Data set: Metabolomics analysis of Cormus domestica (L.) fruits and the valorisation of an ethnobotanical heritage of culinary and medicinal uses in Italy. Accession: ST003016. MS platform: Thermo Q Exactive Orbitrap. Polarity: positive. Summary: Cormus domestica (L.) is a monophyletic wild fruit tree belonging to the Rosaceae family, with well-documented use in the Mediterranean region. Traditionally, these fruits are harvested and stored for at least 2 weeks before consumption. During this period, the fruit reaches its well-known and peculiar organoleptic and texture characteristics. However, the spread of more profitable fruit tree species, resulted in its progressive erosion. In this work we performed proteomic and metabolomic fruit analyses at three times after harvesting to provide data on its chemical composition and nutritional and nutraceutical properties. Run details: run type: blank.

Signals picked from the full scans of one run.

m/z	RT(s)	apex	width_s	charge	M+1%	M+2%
141.9584	569	1.4e6	5	-	-	-
98.9840	569	1.2e6	4	-	-	-
276.2297	569	3.5e5	4	-	-	-
96.0442	569	3.2e5	2	-	-	-
326.2453	569	1.6e6	3	-	-	-
312.2296	569	6.8e5	3	1	28	-
340.2608	569	6.4e5	3	-	-	-
271.2200	569	1.3e6	3	-	-	-
295.1667	569	1.2e6	3	1	18	-
204.1415	569	6.3e5	5	-	-	-
315.1563	570	8.9e5	2	-	-	-
683.3185	570	3.1e5	1	-	-	-
413.2866	570	3.9e5	3	-	-	-
116.9901	570	3.6e5	7	-	-	-
236.1130	570	2.8e5	3	-	-	-
337.2347	570	6.5e5	3	-	-	-
100.9582	570	3.6e5	149	-	-	-
387.0774	571	9.6e5	3	-	-	-
559.3235	571	7.8e5	2	-	-	-
350.2537	571	4.2e5	22	-	-	-
261.2210	571	3.3e5	2	-	-	-
363.1109	571	2.4e6	2	1	18	-
369.1280	571	1.9e6	3	1	18	-
310.2007	571	1.9e6	3	-	-	-
288.2531	571	1.6e6	2	-	-	-
395.1376	571	1.0e6	2	-	-	-
258.2789	571	1.0e6	3	-	-	-
389.0741	571	6.1e5	2	-	-	-
75.2841	571	5.8e5	3	-	-	-
391.0731	571	4.1e5	2	-	-	-
195.0652	571	4.0e5	3	-	-	-
257.2108	571	3.7e5	10	-	-	-
379.1597	571	3.7e5	2	-	-	-
243.1951	571	3.4e5	4	-	-	-
316.8836	571	2.7e5	10	-	-	-
121.0282	571	1.4e6	3	-	-	-
352.2477	571	8.8e5	3	-	-	-
407.2035	571	7.1e5	3	-	-	-
379.0831	571	5.1e5	2	-	-	-
588.3864	571	5.1e5	2	-	-	-
347.1334	571	4.8e5	3	-	-	-
243.1354	571	4.1e5	3	-	-	-
381.0840	571	3.5e5	2	-	-	-
265.1770	571	9.1e5	3	-	-	-
551.3340	571	5.5e5	2	-	-	-
225.1846	571	4.1e5	8	-	-	-
280.2271	571	3.7e5	2	-	-	-
136.9539	571	2.8e5	34	-	-	-
268.2267	572	9.7e5	3	-	-	-
233.1895	572	3.6e5	2	-	-	-
195.1741	572	3.1e5	13	-	-	-
191.1791	572	1.3e6	2	-	-	-
296.2584	572	5.5e5	3	-	-	-
225.0907	572	3.6e5	5	-	-	-
177.1636	572	3.1e5	3	-	-	-
175.0962	572	2.7e5	16	-	-	-
130.9648	572	3.4e5	2	-	-	-
329.3158	573	7.1e5	3	-	-	-
339.2502	573	5.4e5	3	-	-	-
299.2191	573	3.3e5	3	-	-	-
299.2577	573	3.0e5	14	-	-	-
339.2139	573	3.0e5	2	-	-	-
248.8965	574	2.8e5	16	-	-	-
82.9447	574	3.0e5	72	-	-	-
266.2088	574	3.1e5	1	-	-	-
301.0751	574	2.9e5	13	-	-	-
193.0837	574	2.9e5	3	-	-	-
141.9583	575	1.4e6	4	-	-	-
420.2950	575	4.1e5	2	-	-	-
146.0598	575	2.9e5	46	-	-	-
239.2003	575	2.9e5	10	-	-	-
337.1770	575	4.2e5	2	-	-	-
259.1537	575	3.5e5	2	-	-	-
343.2452	575	2.9e5	1	-	-	-
378.2482	575	1.5e6	2	-	-	-
399.1776	575	6.1e5	3	-	-	-
318.2424	575	5.9e5	2	-	-	-
332.2580	575	5.6e5	2	-	-	-
374.3260	575	4.5e5	3	-	-	-
406.2795	575	3.1e5	1	-	-	-
315.1952	576	4.7e5	3	-	-	-
395.2400	576	3.2e5	13	-	-	-
221.1897	576	2.8e5	3	-	-	-
293.1721	576	2.4e6	3	1	15	-
271.1901	576	4.0e5	2	-	-	-
288.2168	576	3.1e5	2	-	-	-
222.1825	576	2.0e6	2	1	11	-
271.2265	577	6.5e5	5	-	-	-
293.2085	578	1.8e6	4	1	17	-
285.2422	578	1.1e6	4	-	-	-
247.2265	578	2.8e5	5	-	-	-
332.3308	578	1.8e6	2	1	24	-
381.2246	578	2.9e5	2	-	-	-
141.9583	579	1.2e6	4	-	-	-
425.2869	579	4.0e5	3	-	-	-
305.2085	579	3.7e5	8	-	-	-
377.2293	579	2.8e5	5	-	-	-
130.9647	579	3.9e5	3	-	-	-
152.9505	579	2.8e5	8	-	-	-
191.1791	579	2.7e5	4	-	-	-
287.1978	579	1.4e6	2	1	20	-
265.2159	579	4.8e5	3	-	-	-
292.2044	579	2.8e5	2	-	-	-
275.1979	580	7.0e5	3	-	-	-
314.1857	580	5.1e5	3	-	-	-
212.1430	580	4.8e5	2	-	-	-
159.0156	580	3.0e5	14	-	-	-
165.9877	580	2.7e5	47	-	-	-
421.2321	580	6.4e5	2	-	-	-
188.1643	580	3.2e5	16	-	-	-
162.9914	581	1.6e6	13	-	-	-
279.2303	581	4.9e5	21	-	-	-
303.1692	581	8.0e5	3	-	-	-
281.1871	581	4.4e5	2	-	-	-
130.9647	581	3.5e5	5	-	-	-
235.1664	582	7.5e5	3	-	-	-
239.1486	582	2.9e5	29	-	-	-
149.0182	583	4.7e5	4	-	-	-
339.2503	583	4.3e5	3	-	-	-
225.1824	583	3.6e5	3	-	-	-
320.2557	583	3.1e5	3	-	-	-
265.1771	583	9.4e5	3	-	-	-
425.2869	583	7.2e5	3	-	-	-
214.2163	584	4.1e5	2	-	-	-
185.0417	584	2.8e5	21	-	-	-
130.9649	584	3.5e5	5	-	-	-
377.2658	584	3.2e5	3	-	-	-
315.1928	585	2.5e6	2	1	22	-
311.1616	585	1.5e6	2	-	-	-
411.0934	585	2.9e5	3	-	-	-
229.1796	585	2.7e5	5	-	-	-
318.2637	585	1.9e6	2	-	-	-
310.2374	585	1.2e6	2	-	-	-
139.1116	585	1.2e6	3	-	-	-
255.1927	585	6.9e5	3	-	-	-
357.1580	585	6.1e5	2	-	-	-
121.1010	585	5.7e5	3	-	-	-
107.0490	585	4.7e5	3	-	-	-
237.2210	585	3.3e5	40	-	-	-
363.1750	585	3.1e5	2	-	-	-
231.1588	585	2.3e6	2	-	-	-
302.2324	585	1.1e6	2	-	-	-
268.0823	585	7.3e5	2	-	-	-
450.3784	585	5.1e5	2	-	-	-
334.2586	585	4.4e5	2	-	-	-
455.3337	585	3.3e5	2	-	-	-
114.9612	586	3.5e5	3	-	-	-
93.0545	586	1.3e6	353	-	-	-
342.2224	586	1.1e6	2	-	-	-
206.1663	586	8.6e5	3	-	-	-
151.0752	586	3.6e5	19	-	-	-
94.0650	586	2.8e5	3	-	-	-
349.2346	586	1.5e6	6	1	20	-
247.2265	586	1.3e6	2	-	-	-
107.0701	586	1.1e6	3	-	-	-
243.1353	586	9.2e5	2	-	-	-
264.2532	586	8.2e5	2	-	-	-
165.0910	586	5.2e5	3	-	-	-
292.2844	586	3.5e5	2	-	-	-
236.1128	586	2.8e5	7	-	-	-
245.0504	586	2.8e5	16	-	-	-
224.0560	587	1.0e6	2	-	-	-
221.1536	587	4.3e5	2	-	-	-
191.1429	587	3.2e5	2	-	-	-
169.0860	587	3.1e5	10	-	-	-
326.3778	587	1.1e6	3	1	24	-
371.2401	587	4.6e5	2	-	-	-
332.2792	588	1.2e6	3	-	-	-
141.9583	588	1.2e6	1	-	-	-
325.1772	588	7.7e5	2	-	-	-
317.2084	588	6.5e5	5	-	-	-
316.2480	588	6.0e5	2	-	-	-
149.0182	588	5.1e5	7	-	-	-
377.1907	588	4.7e5	2	-	-	-
371.1739	588	3.4e5	2	-	-	-
130.9648	588	3.1e5	4	-	-	-
317.1145	588	2.9e5	17	-	-	-
287.2214	588	2.1e6	3	1	16	-
391.1065	588	4.1e5	2	-	-	-
308.2792	589	4.0e5	2	-	-	-
291.2527	589	3.5e5	2	-	-	-
225.1821	589	3.2e5	2	-	-	-
369.1249	589	2.8e5	1	-	-	-
161.0806	589	7.2e5	2	-	-	-
281.2665	589	3.0e5	18	-	-	-
393.2607	589	1.3e6	4	1	25	-
143.0701	589	9.7e5	3	-	-	-
290.2323	589	5.6e5	2	-	-	-
311.1617	589	4.6e5	3	-	-	-
315.1563	590	2.1e6	2	1	20	-
293.1744	590	6.9e5	3	-	-	-
175.0962	590	6.3e5	3	-	-	-
357.2607	590	1.4e6	3	1	21	-
141.9583	590	1.2e6	2	-	-	-
311.1260	590	1.2e6	5	-	-	-
427.3026	591	7.7e5	5	-	-	-
137.0595	591	4.2e5	14	-	-	-
228.1955	591	3.1e5	25	-	-	-
421.2554	591	2.7e5	2	-	-	-
401.2868	591	9.5e5	3	-	-	-
